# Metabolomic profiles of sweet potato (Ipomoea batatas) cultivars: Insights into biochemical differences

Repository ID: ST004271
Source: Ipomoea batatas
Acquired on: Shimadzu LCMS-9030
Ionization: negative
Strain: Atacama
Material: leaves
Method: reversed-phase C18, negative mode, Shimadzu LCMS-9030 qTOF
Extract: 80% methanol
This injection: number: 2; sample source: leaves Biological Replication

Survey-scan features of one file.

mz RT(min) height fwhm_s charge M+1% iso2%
652.4033 7.83 1.3e3 7 1 56 -
594.3969 7.83 3.0e3 5 1 46 -
356.1613 7.83 2.5e3 6 1 30 -
375.1354 7.83 1.1e3 6 - - -
442.1673 7.84 3.9e3 9 1 37 -
384.1619 7.84 2.0e3 9 - - -
374.1330 7.85 3.3e3 6 - - -
376.1304 7.85 1.5e3 6 - - -
437.2684 7.89 2.0e3 12 1 26 -
515.2792 7.91 3.4e3 10 - - -
516.2824 7.93 1.2e3 10 - - -
476.2873 7.94 2.8e3 6 1 25 -
710.3413 7.96 2.8e3 10 1 37 -
996.5785 7.97 1.5e3 7 1 38 -
621.2640 7.97 1.2e3 7 - - -
962.6071 7.98 3.6e3 11 1 31 -
995.5750 7.99 2.7e3 7 - - -
381.1743 7.99 1.1e3 7 - - -
231.9319 8.01 1.5e3 37 - - -
410.1765 8.01 1.1e3 5 - - -
620.2609 8.01 4.1e3 7 - - -
468.1831 8.01 2.1e3 5 - - -
132.9231 8.02 3.5e3 10 - - -
851.5206 8.02 2.2e3 6 1 55 43
795.5354 8.02 1.2e3 5 - - -
389.2701 8.03 1.1e3 5 - - -
130.9439 8.03 2.9e3 50 - - -
976.5884 8.03 1.1e3 9 1 60 -
953.5735 8.04 1.9e3 10 - - -
963.6128 8.04 1.0e3 2 - - -
535.3868 8.04 2.6e3 5 1 37 -
117.9281 8.04 1.8e3 26 - - -
101.9335 8.04 1.3e3 17 - - -
795.5270 8.05 1.0e3 1 - - -
836.6050 8.05 2.0e3 12 1 54 48
425.2671 8.05 9.8e2 2 - - -
293.1771 8.05 1.0e3 7 - - -
353.2494 8.06 2.3e3 4 - - -
846.6339 8.06 1.9e3 15 - - -
136.8915 8.07 2.6e3 10 - - -
789.5175 8.09 1.2e3 9 - - -
444.2507 8.10 1.3e3 4 - - -
443.2483 8.10 2.8e3 5 - - -
932.5803 8.10 1.2e3 10 - - -
479.2251 8.10 2.7e3 4 1 46 52
489.2552 8.12 1.3e3 5 - - -
847.6370 8.13 1.0e3 15 - - -
659.2516 8.13 1.0e3 4 - - -
855.5055 8.13 1.2e3 25 - - -
638.2716 8.21 1.1e3 5 - - -
578.2559 8.22 1.1e3 5 1 61 -
932.5806 8.22 1.1e3 5 - - -
637.2683 8.23 2.2e3 6 - - -
923.5070 8.25 9.9e2 33 - - -
415.3439 8.34 1.3e3 7 - - -
371.3175 8.39 1.4e3 5 - - -
623.3610 8.40 1.0e3 4 - - -
737.4971 8.40 2.7e3 14 - - -
739.5130 8.43 2.7e3 18 - - -
327.2910 8.45 3.6e3 5 1 22 -
452.2874 8.47 1.9e3 7 - - -
145.9284 8.48 1.0e3 1 - - -
410.3156 8.48 1.2e3 8 - - -
835.5233 8.49 1.5e3 5 - - -
660.5352 8.50 1.3e3 13 - - -
670.5645 8.50 1.2e3 12 - - -
741.5734 8.51 1.6e3 16 - - -
756.5104 8.51 1.2e3 15 - - -
651.4500 8.51 1.5e3 5 - - -
788.5822 8.52 1.5e3 14 - - -
779.5482 8.52 1.5e3 13 - - -
874.5278 8.52 1.5e3 8 - - -
740.5703 8.53 3.3e3 16 - - -
145.9293 8.53 1.3e3 2 - - -
854.5626 8.54 9.8e2 6 - - -
470.1986 8.58 2.7e3 8 - - -
985.6133 8.58 2.6e3 17 - - -
145.9270 8.58 1.4e3 8 - - -
412.1929 8.58 1.9e3 9 1 32 -
975.5860 8.58 1.2e3 14 - - -
402.1640 8.59 1.5e3 5 1 40 -
383.1901 8.59 3.9e3 8 - - -
384.1930 8.61 1.4e3 8 - - -
650.4603 8.61 1.0e3 4 - - -
986.6165 8.62 1.6e3 16 1 43 -
399.3489 8.68 1.4e3 4 - - -
767.5340 8.69 1.1e3 10 - - -
629.3866 8.71 1.2e3 6 - - -
960.4007 8.73 1.1e3 8 - - -
962.3979 8.74 1.6e3 9 - - -
966.3933 8.74 1.7e3 8 - - -
968.3913 8.74 9.8e2 8 - - -
964.3954 8.75 1.9e3 8 - - -
766.5286 8.75 1.0e3 6 - - -
998.3744 8.76 1.4e3 8 - - -
923.5074 8.77 1.0e3 27 - - -
515.3544 8.79 3.1e3 6 1 44 -
815.2966 8.80 1.5e3 3 - - -
691.4363 8.82 2.0e3 14 1 59 -
815.3494 8.83 1.9e3 2 - - -
